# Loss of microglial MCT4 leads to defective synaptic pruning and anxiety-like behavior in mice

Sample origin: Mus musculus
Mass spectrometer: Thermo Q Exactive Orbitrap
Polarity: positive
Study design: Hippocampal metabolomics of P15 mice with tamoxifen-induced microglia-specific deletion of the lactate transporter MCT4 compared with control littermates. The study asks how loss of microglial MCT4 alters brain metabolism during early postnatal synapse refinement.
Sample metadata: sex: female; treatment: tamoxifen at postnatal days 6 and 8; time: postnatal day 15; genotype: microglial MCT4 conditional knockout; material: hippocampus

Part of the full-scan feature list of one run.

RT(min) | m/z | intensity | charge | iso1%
4.53 | 131.980 | 4.3e4 | - | -
4.53 | 136.076 | 3.8e4 | - | -
4.53 | 86.006 | 3.7e4 | - | -
4.54 | 186.118 | 2.7e4 | - | -
4.54 | 226.016 | 2.6e4 | - | -
4.54 | 115.029 | 6.0e4 | - | -
4.54 | 104.107 | 4.9e4 | - | -
4.54 | 136.048 | 3.8e4 | - | -
4.54 | 182.996 | 3.4e4 | - | -
4.54 | 145.955 | 3.0e4 | - | -
4.55 | 89.002 | 3.6e4 | - | -
4.55 | 118.065 | 2.9e4 | - | -
4.55 | 137.000 | 2.8e4 | - | -
4.55 | 121.027 | 2.7e4 | - | -
4.55 | 131.011 | 2.5e4 | - | -
4.56 | 154.984 | 1.1e5 | - | -
4.56 | 182.977 | 9.2e4 | - | -
4.56 | 141.953 | 5.5e4 | - | -
4.56 | 184.990 | 5.3e4 | - | -
4.56 | 110.009 | 3.9e4 | - | -
4.56 | 163.965 | 3.8e4 | - | -
4.56 | 417.846 | 3.6e4 | - | -
4.56 | 224.989 | 3.4e4 | - | -
4.56 | 122.019 | 3.4e4 | - | -
4.56 | 130.978 | 3.4e4 | - | -
4.56 | 199.133 | 2.8e4 | - | -
4.56 | 355.876 | 4.3e4 | - | -
4.56 | 91.528 | 3.7e4 | - | -
4.56 | 103.956 | 3.5e4 | - | -
4.56 | 170.958 | 3.5e4 | - | -
4.56 | 183.138 | 3.4e4 | - | -
4.56 | 185.154 | 2.7e4 | - | -
4.57 | 85.076 | 1.1e5 | - | -
4.57 | 87.092 | 4.8e4 | - | -
4.57 | 212.001 | 3.3e4 | - | -
4.57 | 168.010 | 2.7e4 | - | -
4.57 | 115.050 | 2.6e4 | - | -
4.58 | 138.991 | 2.8e4 | - | -
4.59 | 195.101 | 3.0e4 | - | -
4.59 | 536.165 | 2.7e4 | - | -
4.59 | 133.975 | 1.2e5 | - | -
4.59 | 182.978 | 8.5e4 | - | -
4.59 | 131.082 | 4.2e4 | - | -
4.59 | 106.963 | 4.0e4 | - | -
4.59 | 163.940 | 3.8e4 | - | -
4.59 | 282.905 | 3.7e4 | - | -
4.59 | 181.122 | 3.3e4 | - | -
4.59 | 257.967 | 2.8e4 | - | -
4.59 | 119.957 | 2.3e4 | - | -
4.60 | 131.969 | 4.5e4 | - | -
4.60 | 180.471 | 3.3e4 | - | -
4.60 | 151.112 | 2.8e4 | - | -
4.60 | 98.071 | 2.6e4 | - | -
4.60 | 79.517 | 4.1e4 | - | -
4.60 | 109.515 | 3.9e4 | - | -
4.60 | 131.997 | 3.8e4 | - | -
4.60 | 155.071 | 3.7e4 | - | -
4.60 | 153.956 | 3.4e4 | - | -
4.60 | 112.510 | 3.2e4 | - | -
4.60 | 142.991 | 3.2e4 | - | -
4.61 | 80.016 | 3.9e4 | - | -
4.62 | 131.980 | 4.4e4 | - | -
4.64 | 141.051 | 2.6e4 | - | -
4.64 | 209.154 | 2.5e4 | - | -
4.64 | 100.029 | 2.2e4 | - | -
4.64 | 110.017 | 8.4e4 | - | -
4.64 | 182.978 | 8.0e4 | - | -
4.64 | 87.092 | 4.2e4 | - | -
4.64 | 109.065 | 3.0e4 | - | -
4.64 | 249.970 | 2.8e4 | - | -
4.64 | 163.965 | 2.8e4 | - | -
4.64 | 187.133 | 2.7e4 | - | -
4.65 | 90.020 | 4.6e4 | - | -
4.65 | 235.960 | 3.5e4 | - | -
4.66 | 143.963 | 4.3e4 | - | -
4.66 | 99.516 | 3.6e4 | - | -
4.66 | 130.492 | 3.2e4 | - | -
4.66 | 174.977 | 3.1e4 | - | -
4.66 | 143.011 | 2.8e4 | - | -
4.66 | 129.959 | 2.6e4 | - | -
4.66 | 118.984 | 2.5e4 | - | -
4.66 | 228.232 | 2.5e4 | - | -
4.66 | 267.268 | 2.4e4 | - | -
4.66 | 104.532 | 3.8e4 | - | -
4.66 | 184.486 | 2.4e4 | - | -
4.67 | 159.102 | 2.4e4 | - | -
4.68 | 82.014 | 2.5e4 | - | -
4.68 | 211.169 | 2.7e4 | - | -
4.68 | 89.002 | 2.7e4 | - | -
4.69 | 157.123 | 3.1e4 | - | -
4.69 | 98.060 | 3.0e4 | - | -
4.69 | 83.086 | 3.0e4 | - | -
4.69 | 128.971 | 2.9e4 | - | -
4.69 | 145.955 | 2.1e4 | - | -
4.70 | 131.969 | 4.4e4 | - | -
4.70 | 183.982 | 4.3e4 | - | -
4.70 | 102.038 | 4.0e4 | - | -
4.70 | 97.534 | 3.6e4 | - | -
4.70 | 118.032 | 3.0e4 | - | -
4.70 | 113.960 | 1.3e5 | - | -
4.70 | 110.016 | 1.1e5 | - | -
4.70 | 154.984 | 9.2e4 | - | -
4.70 | 257.968 | 3.6e4 | - | -
4.70 | 141.979 | 3.3e4 | - | -
4.70 | 69.070 | 3.2e4 | - | -
4.70 | 170.961 | 3.0e4 | - | -
4.70 | 168.964 | 2.9e4 | - | -
4.70 | 119.086 | 2.6e4 | - | -
4.71 | 94.521 | 4.9e4 | - | -
4.71 | 72.045 | 3.8e4 | - | -
4.71 | 117.970 | 3.7e4 | - | -
4.71 | 111.081 | 3.5e4 | - | -
4.71 | 220.891 | 2.8e4 | - | -
4.71 | 97.008 | 2.5e4 | - | -
4.71 | 86.006 | 3.1e4 | - | -
4.71 | 234.933 | 2.4e4 | - | -
4.72 | 519.139 | 2.2e4 | - | -
4.72 | 197.154 | 3.3e4 | - | -
4.72 | 98.071 | 2.5e4 | - | -
4.73 | 141.953 | 5.7e4 | - | -
4.73 | 232.928 | 4.2e4 | - | -
4.73 | 90.530 | 4.1e4 | - | -
4.73 | 323.888 | 4.1e4 | - | -
4.73 | 275.960 | 3.7e4 | - | -
4.73 | 184.970 | 3.3e4 | - | -
4.73 | 137.000 | 2.8e4 | - | -
4.74 | 68.993 | 2.2e5 | - | -
4.74 | 124.039 | 5.5e4 | - | -
4.74 | 141.965 | 4.7e4 | - | -
4.74 | 116.966 | 4.1e4 | - | -
4.74 | 126.028 | 3.9e4 | - | -
4.74 | 188.458 | 2.9e4 | - | -
4.74 | 213.979 | 2.9e4 | - | -
4.74 | 133.975 | 1.0e5 | - | -
4.74 | 104.107 | 5.0e4 | - | -
4.74 | 82.019 | 4.2e4 | - | -
4.74 | 97.008 | 4.1e4 | - | -
4.74 | 417.847 | 3.7e4 | - | -
4.74 | 148.061 | 3.2e4 | - | -
4.74 | 168.010 | 2.9e4 | - | -
4.75 | 183.986 | 1.1e5 | - | -
4.75 | 111.023 | 5.1e4 | - | -
4.75 | 163.965 | 3.9e4 | - | -
4.75 | 155.071 | 3.9e4 | - | -
4.75 | 350.058 | 3.8e4 | - | -
4.75 | 173.117 | 3.8e4 | - | -
4.75 | 130.492 | 3.5e4 | - | -
4.75 | 141.051 | 3.3e4 | - | -
4.76 | 119.957 | 3.2e4 | - | -
4.76 | 143.107 | 3.8e4 | - | -
4.76 | 111.055 | 3.3e4 | - | -
4.77 | 154.984 | 9.3e4 | - | -
4.77 | 191.935 | 3.9e4 | - | -
4.77 | 98.518 | 2.9e4 | - | -
4.77 | 127.112 | 2.9e4 | - | -
4.77 | 117.935 | 2.9e4 | - | -
4.77 | 193.122 | 2.7e4 | - | -
4.78 | 141.954 | 5.1e4 | - | -
4.78 | 182.996 | 3.7e4 | - | -
4.78 | 282.905 | 3.6e4 | - | -
4.78 | 180.045 | 3.6e4 | - | -
4.78 | 213.185 | 3.3e4 | - | -
4.78 | 153.033 | 3.3e4 | - | -
4.78 | 85.029 | 3.2e4 | - | -
4.78 | 103.956 | 3.2e4 | - | -
4.78 | 143.011 | 3.1e4 | - | -
4.78 | 211.169 | 3.0e4 | - | -
4.78 | 174.977 | 2.8e4 | - | -
4.78 | 128.046 | 2.8e4 | - | -
4.78 | 129.959 | 2.6e4 | - | -
4.79 | 197.154 | 3.6e4 | - | -
4.79 | 260.924 | 3.4e4 | - | -
4.79 | 109.515 | 3.3e4 | - | -
4.79 | 190.988 | 2.5e4 | - | -
4.79 | 67.510 | 4.5e4 | - | -
4.79 | 391.284 | 4.0e4 | - | -
4.80 | 141.953 | 5.5e4 | - | -
4.80 | 106.029 | 3.9e4 | - | -
4.80 | 161.974 | 3.3e4 | - | -
4.80 | 144.066 | 2.9e4 | - | -
4.80 | 183.138 | 3.5e4 | - | -
4.80 | 104.532 | 2.7e4 | - | -
4.81 | 99.516 | 3.3e4 | - | -
4.82 | 170.958 | 5.8e4 | - | -
4.82 | 154.999 | 5.8e4 | - | -
4.82 | 140.982 | 5.0e4 | - | -
4.82 | 183.982 | 4.8e4 | - | -
4.82 | 74.975 | 4.1e4 | - | -
4.82 | 113.036 | 4.0e4 | - | -
4.82 | 142.991 | 4.0e4 | - | -
4.82 | 129.066 | 3.8e4 | - | -
4.82 | 113.529 | 3.5e4 | - | -
4.82 | 83.022 | 3.5e4 | - | -
4.82 | 127.112 | 3.5e4 | - | -
4.82 | 157.029 | 3.3e4 | - | -
4.82 | 78.500 | 3.3e4 | - | -
4.82 | 247.965 | 2.6e4 | - | -
4.83 | 148.061 | 3.1e4 | - | -
4.83 | 124.039 | 5.2e4 | - | -
4.83 | 131.979 | 4.4e4 | - | -
4.83 | 261.917 | 3.5e4 | - | -
4.83 | 225.996 | 3.4e4 | - | -
4.83 | 142.967 | 3.3e4 | - | -
4.84 | 181.084 | 4.0e4 | - | -
4.84 | 199.076 | 3.7e4 | - | -
4.84 | 171.138 | 3.3e4 | - | -
4.84 | 122.019 | 2.9e4 | - | -
4.84 | 91.029 | 2.6e4 | - | -
4.84 | 110.017 | 1.3e5 | - | -
4.84 | 154.984 | 1.1e5 | - | -
4.84 | 182.977 | 9.7e4 | - | -
4.84 | 141.953 | 6.5e4 | - | -
4.84 | 131.969 | 4.5e4 | - | -
4.84 | 184.990 | 4.2e4 | - | -
4.84 | 153.139 | 3.5e4 | - | -
4.84 | 106.963 | 3.4e4 | - | -
4.84 | 87.055 | 3.1e4 | - | -
4.84 | 169.998 | 3.0e4 | - | -
4.84 | 199.133 | 2.8e4 | - | -
4.85 | 275.960 | 3.9e4 | - | -
4.85 | 121.101 | 3.9e4 | - | -
4.85 | 129.091 | 3.5e4 | - | -
4.85 | 151.112 | 3.4e4 | - | -
4.85 | 109.065 | 3.4e4 | - | -
4.85 | 125.038 | 2.9e4 | - | -
4.85 | 213.979 | 2.7e4 | - | -
4.86 | 227.128 | 3.5e4 | - | -
4.86 | 287.980 | 2.8e4 | - | -
4.86 | 163.965 | 2.8e4 | - | -
4.86 | 100.112 | 2.7e4 | - | -
4.87 | 211.169 | 3.1e4 | - | -
4.87 | 184.486 | 2.7e4 | - | -
4.87 | 154.984 | 1.1e5 | - | -
4.87 | 85.029 | 3.1e4 | - | -
4.88 | 111.081 | 3.5e4 | - | -
4.88 | 100.529 | 3.2e4 | - | -
4.88 | 68.993 | 2.5e5 | - | -
4.88 | 90.009 | 2.0e5 | - | -
4.88 | 90.529 | 1.1e5 | - | -
4.88 | 131.979 | 5.1e4 | - | -
4.88 | 141.964 | 5.0e4 | - | -
4.88 | 86.006 | 3.2e4 | - | -
4.88 | 209.970 | 3.0e4 | - | -
4.88 | 109.515 | 2.8e4 | - | -
4.89 | 138.991 | 3.4e4 | - | -
4.89 | 125.982 | 2.9e4 | - | -
4.89 | 125.972 | 2.6e4 | - | -
4.89 | 127.982 | 2.5e4 | - | -
4.90 | 135.992 | 2.9e4 | - | -
4.90 | 110.017 | 1.0e5 | - | -
4.90 | 217.960 | 3.3e4 | - | -
4.90 | 197.154 | 2.3e4 | - | -
4.90 | 140.991 | 2.3e4 | - | -
4.91 | 169.998 | 3.8e4 | - | -
4.91 | 151.983 | 3.2e4 | - | -
4.91 | 151.076 | 2.8e4 | - | -
4.91 | 132.972 | 2.4e4 | - | -
4.91 | 133.975 | 9.0e4 | - | -
4.91 | 199.169 | 3.1e4 | - | -
4.91 | 153.033 | 2.8e4 | - | -
4.93 | 131.980 | 5.0e4 | - | -
4.93 | 112.510 | 4.7e4 | - | -
4.93 | 104.107 | 4.6e4 | - | -
4.93 | 109.065 | 3.1e4 | - | -
4.93 | 119.025 | 2.8e4 | - | -
4.93 | 213.185 | 2.6e4 | - | -
4.94 | 110.017 | 1.1e5 | - | -
4.94 | 102.030 | 8.8e4 | - | -
4.94 | 184.990 | 2.6e4 | - | -
4.94 | 133.975 | 1.1e5 | - | -
4.94 | 111.023 | 5.7e4 | - | -
4.95 | 282.905 | 4.1e4 | - | -
4.95 | 158.154 | 3.1e4 | - | -
4.95 | 111.055 | 2.9e4 | - | -
4.95 | 168.010 | 2.9e4 | - | -
4.95 | 116.524 | 3.0e4 | - | -
4.96 | 103.956 | 2.9e4 | - | -
4.96 | 87.092 | 3.8e4 | - | -
4.96 | 104.532 | 2.8e4 | - | -
4.97 | 135.992 | 3.6e4 | - | -
